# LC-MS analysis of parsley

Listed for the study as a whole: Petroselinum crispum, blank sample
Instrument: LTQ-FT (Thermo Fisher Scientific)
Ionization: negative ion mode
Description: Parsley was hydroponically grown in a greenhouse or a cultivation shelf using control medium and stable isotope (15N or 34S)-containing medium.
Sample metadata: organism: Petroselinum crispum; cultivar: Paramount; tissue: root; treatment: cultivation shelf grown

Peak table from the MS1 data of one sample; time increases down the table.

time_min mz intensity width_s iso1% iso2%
57.67 646.280 1.3e4 15 37 -
57.71 710.308 2.7e4 17 38 -
57.71 850.209 1.3e4 15 34 16
57.75 564.238 2.2e4 17 32 -
57.79 722.307 2.5e4 12 31 7
57.79 694.265 1.3e4 20 32 -
57.83 577.287 1.4e4 17 26 -
57.87 349.093 1.4e4 20 18 -
57.92 817.255 1.6e4 17 41 -
58.00 925.480 4.1e4 15 50 13
58.00 596.264 3.9e4 17 28 6
58.00 724.275 1.3e4 15 33 -
58.04 407.135 1.5e4 18 24 -
58.08 740.317 2.4e4 15 33 -
58.08 557.130 1.2e4 20 28 -
58.12 580.233 3.1e4 30 27 -
58.21 770.280 2.0e4 32 - -
58.29 1096.375 1.7e4 15 68 14
58.37 600.259 4.4e4 25 32 6
58.37 662.311 3.4e4 20 31 6
58.37 622.244 2.8e4 15 29 -
58.41 857.251 4.9e4 17 44 13
58.45 181.071 1.6e4 72 - -
58.58 594.249 1.2e4 17 28 -
58.70 937.369 6.3e4 20 47 9
58.74 643.260 6.2e4 17 28 6
58.74 780.295 1.9e4 15 40 -
58.87 722.307 5.8e4 18 33 7
58.95 596.264 2.0e4 15 26 -
58.99 755.385 1.8e4 23 39 9
59.16 740.318 1.9e4 15 35 -
59.20 564.238 5.3e4 32 26 -
59.20 550.223 3.4e4 12 23 -
59.33 622.243 1.8e4 15 23 -
59.33 181.072 1.5e4 115 - -
59.41 780.312 1.5e4 15 31 -
59.53 646.280 1.9e4 15 31 -
59.58 614.275 1.5e4 25 29 -
59.62 548.244 6.9e4 15 27 5
59.62 591.302 2.0e4 15 23 -
